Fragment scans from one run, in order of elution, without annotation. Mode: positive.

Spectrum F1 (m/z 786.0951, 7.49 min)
768.6289 / 56.4
767.6447 / 8.4
606.5819 / 18.5
605.6058 / 3.5
588.5695 / 13.8
576.5761 / 2.9
264.2664 / 4.8
184.0730 / 100.0
125.0003 / 3.0

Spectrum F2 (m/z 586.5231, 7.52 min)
586.5231 / 35.8
569.4828 / 7.5
551.4930 / 100.0
550.4798 / 15.7
339.2965 / 6.8
315.2997 / 3.3
315.2773 / 13.1
314.2752 / 14.5
313.2691 / 15.4
312.2632 / 15.2
311.2654 / 9.8
286.2498 / 7.5

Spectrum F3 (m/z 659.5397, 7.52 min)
659.5402 / 100.0
642.5093 / 52.9
624.5169 / 19.0
624.4828 / 7.7
386.2752 / 7.6
385.2814 / 7.6
314.2782 / 39.0
313.2704 / 49.0
312.2358 / 10.9
294.2371 / 10.6
109.0986 / 4.8
105.0690 / 2.4

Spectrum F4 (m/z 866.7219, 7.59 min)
866.7132 / 100.0
808.6614 / 3.7
790.6542 / 12.1
779.5701 / 1.0
681.5804 / 4.5
646.6029 / 0.6
628.5978 / 5.4
610.5901 / 0.8
264.2679 / 0.7
262.0519 / 1.8
185.0751 / 0.7
184.0731 / 3.1
59.0625 / 1.2

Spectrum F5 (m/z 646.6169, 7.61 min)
646.6107 / 46.6
628.5970 / 100.0
610.5925 / 9.5
598.5978 / 2.7
282.2766 / 3.5
280.2589 / 3.1
264.2701 / 19.0
262.2532 / 17.2
250.2531 / 3.5

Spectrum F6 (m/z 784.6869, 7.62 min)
766.6465 / 8.1
725.5082 / 2.4
622.6121 / 100.0
604.6016 / 58.5
586.5869 / 2.8
284.2955 / 3.9

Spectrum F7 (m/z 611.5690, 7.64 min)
594.5134 / 7.7
576.5057 / 100.0
575.5056 / 2.7
340.2930 / 2.7
339.2899 / 2.5
338.2776 / 32.3
337.2730 / 25.7
314.2769 / 31.1
313.2740 / 31.2
312.2609 / 2.2
264.2398 / 2.5
263.2372 / 2.5

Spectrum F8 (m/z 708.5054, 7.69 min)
708.5089 / 100.0
667.2065 / 1.0
663.4468 / 38.9
663.4106 / 1.0
607.3871 / 23.6
551.3298 / 14.5
495.2575 / 10.9
439.2112 / 2.3
185.0749 / 1.3
184.0780 / 1.8

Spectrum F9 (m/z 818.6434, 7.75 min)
818.6529 / 37.2
801.6635 / 65.1
783.6519 / 100.0
782.6530 / 2.9
760.5858 / 8.6
731.5760 / 4.4
639.6107 / 3.2
633.5792 / 8.5
621.5989 / 29.0
620.5958 / 5.1
605.6055 / 2.1
603.5870 / 21.5
602.5855 / 3.5
591.5911 / 2.9
265.2708 / 2.8
264.2687 / 4.5

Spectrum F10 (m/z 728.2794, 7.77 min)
710.5402 / 6.7
587.5597 / 9.9
587.5363 / 47.2
464.3157 / 7.3
462.2987 / 28.1
390.3051 / 11.7
390.2798 / 53.9
339.2920 / 100.0
337.2768 / 4.6
163.1481 / 2.2

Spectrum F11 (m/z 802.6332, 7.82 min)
802.6412 / 100.0
784.6547 / 36.1
783.6556 / 1.5
640.6188 / 11.5
622.6058 / 14.5
621.6039 / 3.0
620.6086 / 1.0
620.5850 / 0.9
606.5977 / 0.9
604.5903 / 8.1
603.5898 / 2.4
602.5912 / 0.8
592.5919 / 1.2
266.2740 / 1.0
265.2727 / 2.2
264.2686 / 2.0
184.0725 / 14.0

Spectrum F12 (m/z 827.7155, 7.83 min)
810.6838 / 2.2
809.6688 / 100.0
792.6710 / 3.4
665.6274 / 4.6
647.6155 / 33.1
646.6116 / 5.3
631.6212 / 3.3
629.6050 / 25.9
628.6033 / 4.0
617.6051 / 4.9
265.2702 / 3.3
264.2693 / 6.7

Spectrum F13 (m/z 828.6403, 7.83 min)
811.6857 / 7.8
810.6721 / 100.0
809.6684 / 3.6
793.6711 / 7.8
768.5239 / 16.2
666.6379 / 15.3
648.6176 / 32.1
647.6143 / 6.8
646.6069 / 2.8
631.6284 / 2.5
631.5768 / 2.6
630.6092 / 24.5
629.5983 / 6.1
628.6027 / 4.5
618.6076 / 3.6
265.2713 / 4.6
264.2705 / 4.8
184.0726 / 9.7

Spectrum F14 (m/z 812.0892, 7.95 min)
794.6725 / 6.5
793.6716 / 100.0
649.6314 / 8.6
632.6226 / 2.1
631.6199 / 59.2
630.6169 / 10.6
615.6256 / 3.5
613.6100 / 19.9
612.6066 / 3.3
601.6100 / 3.1
282.2783 / 3.1
265.2718 / 15.8
264.2683 / 22.7
252.2681 / 2.3

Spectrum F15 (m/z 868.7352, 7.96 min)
868.7303 / 100.0
865.9586 / 1.0
810.6793 / 8.4
792.6685 / 27.1
648.6277 / 2.1
630.6161 / 11.8
612.6074 / 2.8
264.2678 / 2.6
184.0735 / 0.7
59.0633 / 2.7

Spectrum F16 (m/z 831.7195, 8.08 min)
814.7628 / 2.8
814.7014 / 100.0
813.7190 / 2.8
813.6867 / 6.8
796.6706 / 29.0
786.6723 / 5.1
773.6220 / 2.5
772.6245 / 2.6
669.6480 / 40.2
668.6761 / 3.5
668.6389 / 12.9
667.6589 / 4.8
667.6324 / 10.4
652.6426 / 58.7
651.6401 / 44.7
650.6345 / 16.9
649.6370 / 7.9
634.6586 / 3.0
634.6264 / 21.3
633.6438 / 8.4
632.6445 / 3.3
632.6157 / 3.1
624.6273 / 7.0
616.6335 / 2.4
616.6083 / 3.6
606.6192 / 2.4
604.5917 / 2.6
184.0733 / 6.3

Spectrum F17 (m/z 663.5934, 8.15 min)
646.5466 / 87.3
645.6397 / 23.1
628.5345 / 77.6
627.6276 / 3.1
607.3918 / 24.1
551.3264 / 23.3
495.2635 / 24.0
439.2018 / 9.0
383.1371 / 2.7
362.2772 / 18.9
361.2726 / 13.1
342.3083 / 100.0
341.3054 / 91.9
288.2397 / 18.0
287.2369 / 16.9
270.2302 / 8.0
269.2257 / 8.8
265.2732 / 2.9
264.2784 / 2.4
259.2440 / 2.5
204.1817 / 4.0
203.1785 / 7.2
189.1633 / 2.1

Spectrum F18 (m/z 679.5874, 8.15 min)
662.5677 / 3.3
662.5476 / 16.5
662.4749 / 2.9
661.6453 / 2.5
644.5178 / 3.9
602.5543 / 2.9
602.5154 / 20.6
601.5121 / 3.8
574.4901 / 100.0
573.4870 / 18.3
408.3184 / 70.3
407.3126 / 52.8
406.3018 / 2.9
382.3016 / 57.4
381.3004 / 45.2
380.2835 / 16.0
379.2854 / 15.0
264.2400 / 4.3
263.2331 / 5.9
59.0627 / 6.0

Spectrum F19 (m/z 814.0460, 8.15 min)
795.6713 / 8.6
651.6465 / 36.5
650.6396 / 6.6
633.6340 / 25.5
632.6315 / 4.4
184.0731 / 100.0
125.0000 / 3.2

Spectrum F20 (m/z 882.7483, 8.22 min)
882.7490 / 100.0
847.6743 / 0.9
824.6857 / 3.1
823.5826 / 0.8
822.5594 / 0.7
806.6882 / 12.7
703.6275 / 1.2
697.6131 / 0.5
685.6255 / 0.6
662.6449 / 1.4
644.6321 / 4.3
626.6196 / 2.3
59.0631 / 1.4

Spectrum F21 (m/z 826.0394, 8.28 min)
807.6915 / 100.0
766.6027 / 7.8
663.6516 / 4.1
646.6220 / 2.1
645.6346 / 36.3
644.6309 / 5.1
642.6029 / 2.7
632.6369 / 2.2
629.6410 / 4.0
627.6285 / 11.7
263.2572 / 5.7
262.2534 / 10.2

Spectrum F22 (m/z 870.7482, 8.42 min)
870.7440 / 100.0
867.9696 / 0.9
812.6943 / 8.8
794.6843 / 26.9
685.6091 / 0.6
650.6411 / 1.8
632.6318 / 11.4
614.6221 / 2.7
264.2681 / 2.4
184.0729 / 2.1
59.0633 / 2.8

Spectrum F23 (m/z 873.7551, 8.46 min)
873.7439 / 37.6
856.7225 / 4.7
815.6982 / 100.0
694.6685 / 4.5
688.6279 / 8.9
184.0730 / 14.0

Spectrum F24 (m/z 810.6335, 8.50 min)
810.6360 / 100.0
792.6698 / 12.5
751.5201 / 2.6
669.6173 / 5.1
648.6268 / 1.9
632.6304 / 0.8
630.6164 / 8.4
627.5341 / 1.7
612.6132 / 1.1
542.3585 / 0.9
423.3841 / 0.7
421.3673 / 1.1
419.3508 / 11.3
392.2935 / 5.3
391.3201 / 0.5
264.2681 / 3.4
184.0728 / 1.5

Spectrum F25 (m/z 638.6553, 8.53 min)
638.6525 / 100.0
621.5576 / 1.5
621.4644 / 11.1
621.3167 / 18.6
621.2883 / 19.9
620.6484 / 3.0
620.6191 / 3.0
620.5991 / 16.3
603.5325 / 18.3
565.2597 / 4.2
509.1843 / 5.4
453.1167 / 3.8
339.2898 / 8.1
335.1708 / 7.6
283.2681 / 4.0
59.0794 / 1.8
59.0632 / 11.7

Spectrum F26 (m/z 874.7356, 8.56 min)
816.6851 / 17.2
689.6407 / 100.0
184.0722 / 3.3

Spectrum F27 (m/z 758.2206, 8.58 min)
758.2174 / 100.0
617.5782 / 1.4
563.0797 / 1.2
503.1087 / 10.3
474.9985 / 0.7
429.0824 / 8.3
420.3374 / 0.8
415.0311 / 3.5
392.2933 / 0.5
369.3438 / 0.5
369.3317 / 0.7
355.0717 / 5.3
341.0196 / 5.1
339.2811 / 1.2
326.9636 / 0.6
295.1013 / 0.9
281.0510 / 11.9
221.0838 / 2.9
207.0331 / 1.6
184.0756 / 1.6
149.0425 / 0.7
147.0647 / 0.9

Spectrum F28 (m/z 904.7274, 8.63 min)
904.7312 / 41.1
846.6835 / 100.0
845.6727 / 14.9
184.0731 / 6.0

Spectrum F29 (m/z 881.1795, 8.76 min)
881.1748 / 69.9
872.6799 / 2.2
871.6732 / 2.9
870.7068 / 4.4
869.6721 / 4.6
868.6630 / 15.9
867.6680 / 93.1
866.6593 / 100.0
857.6213 / 10.9
845.6815 / 65.3
844.6716 / 68.4
821.6109 / 5.0
809.5932 / 4.2
808.5896 / 8.0
808.5534 / 3.5
807.5975 / 10.1
739.6542 / 13.0
734.6224 / 4.9
734.5950 / 4.7
711.5942 / 5.3
684.6002 / 5.2
675.6356 / 2.6
662.6086 / 3.8
661.6069 / 2.5
521.4154 / 2.8
504.3341 / 3.3
184.0741 / 32.8
146.9842 / 4.5

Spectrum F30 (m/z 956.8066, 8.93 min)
956.7995 / 100.0
953.7474 / 1.1
939.7848 / 1.1
939.6031 / 4.5
898.7155 / 45.3
897.7069 / 4.0
897.6432 / 1.0
896.6330 / 5.6
896.6022 / 2.1
896.5446 / 1.0
874.6209 / 8.5
871.7006 / 4.1
871.6624 / 1.8
602.2936 / 1.6
577.5218 / 3.1
576.4362 / 1.0
184.0709 / 1.5
59.0635 / 1.7

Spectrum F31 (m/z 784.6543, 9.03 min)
767.6204 / 31.2
766.6945 / 22.9
766.6474 / 100.0
725.5790 / 9.1
725.4903 / 41.5
622.5925 / 15.0
604.6442 / 9.2
604.5990 / 51.2
601.5129 / 41.5
599.5051 / 18.4
597.5074 / 13.8
597.4749 / 14.7
579.5197 / 17.2
575.5104 / 10.8
574.5844 / 9.0
573.4749 / 11.7
571.4647 / 13.1
569.4332 / 16.1
551.5093 / 15.9
547.4709 / 13.2
489.3893 / 10.8
487.3818 / 14.9
485.3655 / 9.9
463.3819 / 12.1
395.3434 / 11.2
390.2799 / 21.5
264.2646 / 35.6
184.0740 / 22.0

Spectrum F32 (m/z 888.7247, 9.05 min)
881.6824 / 3.2
871.7339 / 9.3
853.7256 / 100.0
835.7336 / 2.0
835.7048 / 3.0
830.6630 / 4.9
709.6530 / 3.1
703.6622 / 5.7
691.6470 / 15.3
690.6466 / 4.1
689.6437 / 4.0
617.5122 / 4.8
601.5153 / 13.6
599.5004 / 21.0
597.4883 / 7.2
591.4933 / 7.7
589.4810 / 8.1
575.5027 / 12.1
573.4825 / 16.6
571.4730 / 10.8
427.4045 / 2.7
426.4030 / 4.7
425.3954 / 3.3
340.2912 / 3.9
339.2868 / 3.9
261.2210 / 2.6

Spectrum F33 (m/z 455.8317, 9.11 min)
455.8321 / 49.9
407.3328 / 6.3
407.3156 / 15.3
395.3911 / 2.4
321.2114 / 100.0
86.0972 / 3.3

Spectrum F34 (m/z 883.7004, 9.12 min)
883.6960 / 33.4
873.7147 / 4.4
872.7109 / 100.0
835.6213 / 9.9
711.6248 / 5.1
184.0730 / 8.6

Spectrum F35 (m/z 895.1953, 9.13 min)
895.1871 / 51.9
891.8380 / 4.5
836.6159 / 33.8
835.6183 / 100.0
712.6262 / 15.2
711.6249 / 76.3
690.6470 / 4.9
689.6420 / 24.5
146.9807 / 8.4

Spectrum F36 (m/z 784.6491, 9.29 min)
782.1469 / 6.0
782.0975 / 8.0
766.6647 / 100.0
725.5113 / 22.6
725.4873 / 19.2
696.5847 / 53.7
643.5848 / 11.7
640.6367 / 16.2
622.6151 / 8.9
604.6003 / 38.1
604.5790 / 16.6
603.5406 / 12.2
601.5275 / 15.7
601.5035 / 22.4
600.4551 / 7.0
590.4592 / 88.7
586.6015 / 8.6
551.5031 / 11.7
551.4816 / 7.5
504.3383 / 43.0
493.4740 / 7.1
393.3262 / 8.5
390.2843 / 8.4
337.2706 / 6.5
337.2310 / 6.5
321.2125 / 14.0
264.2667 / 21.8
184.0716 / 26.1

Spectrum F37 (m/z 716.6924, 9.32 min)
716.6857 / 100.0
699.5283 / 1.8
699.5059 / 1.8
641.6384 / 3.4
609.2610 / 10.2
601.5098 / 38.8
575.5387 / 9.6
575.5189 / 3.3
575.4903 / 3.7
378.2975 / 1.3
378.2755 / 1.3
356.9882 / 1.3
339.3024 / 2.5
339.2849 / 1.6
59.0625 / 12.7

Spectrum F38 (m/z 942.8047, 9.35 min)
942.8027 / 100.0
925.7723 / 9.0
925.6149 / 1.4
924.7990 / 1.3
907.7753 / 53.3
898.7393 / 2.2
892.1609 / 1.1
884.7310 / 3.7
884.6895 / 3.9
882.6462 / 1.1
781.6254 / 1.2
653.5561 / 1.3
651.5287 / 1.3
643.5247 / 3.9
641.5055 / 1.3
627.5566 / 1.8
627.5242 / 4.6
625.5149 / 7.5
603.5413 / 4.1
601.5154 / 6.0
599.5181 / 1.2
599.5005 / 1.2
539.2728 / 1.3
491.3869 / 1.6
285.2416 / 1.7

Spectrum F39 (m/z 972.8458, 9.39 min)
969.5791 / 2.7
937.7157 / 3.1
937.6744 / 3.7
928.6854 / 7.7
928.6302 / 5.7
913.6824 / 3.6
913.6452 / 4.2
912.6875 / 3.1
912.6611 / 14.7
912.6093 / 9.3
899.7303 / 3.1
885.7039 / 4.6
873.7110 / 4.7
872.7071 / 100.0
871.7061 / 15.0
870.7299 / 3.0
847.5391 / 8.5
825.5675 / 4.4
557.3842 / 3.2
525.3801 / 3.9
467.3799 / 6.5
467.3613 / 2.7
184.0728 / 5.7
100.1114 / 2.8

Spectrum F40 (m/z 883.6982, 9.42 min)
880.9530 / 2.4
873.7156 / 2.1
872.7084 / 100.0
865.7621 / 7.9
835.6282 / 8.0
824.6179 / 2.9
711.6200 / 5.2
601.5218 / 12.8
599.5078 / 2.2
184.0733 / 8.1

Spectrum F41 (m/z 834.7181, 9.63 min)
817.6904 / 7.8
603.5303 / 46.6
577.5185 / 65.2
575.5022 / 100.0
561.4463 / 5.9
549.4871 / 5.5
184.0757 / 2.3
88.1124 / 9.3

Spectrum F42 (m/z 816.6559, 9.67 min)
814.0993 / 5.2
799.6802 / 54.9
781.6703 / 8.2
627.5323 / 2.4
601.5181 / 21.5
599.5023 / 64.8
575.5015 / 20.7
573.4861 / 70.3
571.4713 / 22.0
547.4714 / 15.5
545.4550 / 80.9
543.4385 / 5.9
521.4556 / 26.7
519.4388 / 100.0
517.4239 / 24.3
337.2719 / 3.6
311.2589 / 2.4
263.2365 / 6.4
261.2213 / 3.9
245.2262 / 2.1
184.0724 / 4.9

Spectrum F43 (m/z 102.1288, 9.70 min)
102.1276 / 100.0
84.0815 / 2.0
74.0975 / 4.7
61.0687 / 1.5
60.0833 / 29.2
60.0470 / 70.5
58.0672 / 6.3
57.0721 / 1.7
53.0055 / 1.4

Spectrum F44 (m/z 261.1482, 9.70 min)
261.1456 / 97.8
201.0771 / 21.4
201.0241 / 32.2
200.0308 / 32.1
160.0286 / 9.6
160.0009 / 19.1
159.0436 / 19.1
159.0297 / 55.9
158.9938 / 91.9
139.9982 / 17.9
99.9799 / 30.2
98.9777 / 100.0

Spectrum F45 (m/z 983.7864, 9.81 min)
983.7924 / 100.0
965.8004 / 1.2
947.7244 / 1.6
939.7031 / 0.8
925.7596 / 1.2
925.7004 / 4.3
923.7239 / 10.7
923.6733 / 8.1
923.6311 / 0.8
906.6326 / 1.5
901.7400 / 4.2
901.6982 / 2.1
900.7325 / 12.6
898.7150 / 2.5
896.7305 / 5.2
896.6801 / 1.7
873.6996 / 1.5
504.3295 / 1.1
283.0522 / 1.1
184.0804 / 0.5
184.0673 / 0.6
133.0983 / 0.6
88.1093 / 0.7
59.0612 / 1.1

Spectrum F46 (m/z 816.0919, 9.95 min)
813.1004 / 3.6
797.6858 / 7.3
653.6611 / 2.9
185.0796 / 2.8
184.0724 / 100.0
125.0017 / 2.6

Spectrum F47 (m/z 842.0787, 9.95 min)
825.7218 / 3.7
825.7024 / 7.4
825.6728 / 8.3
824.6928 / 3.7
823.6760 / 3.7
603.5319 / 4.2
601.5294 / 6.3
599.5248 / 9.4
597.5062 / 6.3
597.4800 / 6.3
577.5189 / 33.4
575.5042 / 100.0
573.4847 / 4.1
571.4859 / 4.1
571.4390 / 6.1
569.4600 / 37.1
547.4785 / 4.0
545.4572 / 26.1
545.4333 / 5.0
543.4357 / 14.3
523.4626 / 5.9
521.4641 / 3.9
521.4396 / 9.5
423.4448 / 3.5
393.2973 / 3.4
313.2727 / 13.5
233.1918 / 6.7
184.0723 / 55.4

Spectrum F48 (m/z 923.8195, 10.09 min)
920.8359 / 4.6
906.7602 / 100.0
888.7429 / 11.9
652.5336 / 7.3
651.5288 / 4.0
650.5145 / 10.0
649.5109 / 8.5
648.5060 / 2.9
628.5373 / 20.6
627.5334 / 9.5
626.5217 / 90.5
625.5170 / 48.7
624.5041 / 16.3
623.4968 / 9.1
602.5181 / 13.9
601.5170 / 9.8
600.5068 / 47.4
599.5015 / 26.2
598.4888 / 15.7
597.4838 / 9.2
578.5110 / 27.2
577.5089 / 38.3
576.5035 / 28.1
575.4959 / 9.2
574.4911 / 3.7
573.4881 / 2.4
337.2729 / 3.0
289.2518 / 2.7

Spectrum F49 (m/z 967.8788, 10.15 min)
964.5914 / 3.9
950.6449 / 4.7
938.7787 / 4.7
851.7073 / 8.9
577.5331 / 4.3
575.5083 / 4.9
89.1154 / 8.9
88.1130 / 100.0

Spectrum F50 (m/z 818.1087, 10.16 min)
730.5787 / 3.2
633.5982 / 19.0
633.5690 / 17.6
632.5515 / 3.0
573.5039 / 5.7
573.4792 / 2.8
550.4875 / 5.5
547.4749 / 13.8
545.4604 / 9.0
521.4451 / 5.4
519.4470 / 8.1
186.0700 / 4.0
185.0795 / 15.9
184.0719 / 100.0
166.0654 / 3.0
125.0046 / 6.6

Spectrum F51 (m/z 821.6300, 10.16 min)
819.1196 / 3.8
804.7121 / 7.4
604.5353 / 6.5
603.5326 / 2.7
578.5200 / 12.1
577.5174 / 5.6
576.5049 / 94.3
575.5016 / 49.0
552.5055 / 2.5
550.4897 / 64.9
549.4857 / 36.2
548.4741 / 100.0
547.4705 / 62.5
524.4740 / 67.6
523.4711 / 44.2
522.4586 / 24.1
521.4550 / 15.0
520.4419 / 2.2
264.2405 / 2.1
263.2367 / 3.9

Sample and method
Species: Mus musculus
Sample: time: 16 weeks of age; treatment: high-fat diet; strain: C57BL/6; material: sciatic nerve
Study: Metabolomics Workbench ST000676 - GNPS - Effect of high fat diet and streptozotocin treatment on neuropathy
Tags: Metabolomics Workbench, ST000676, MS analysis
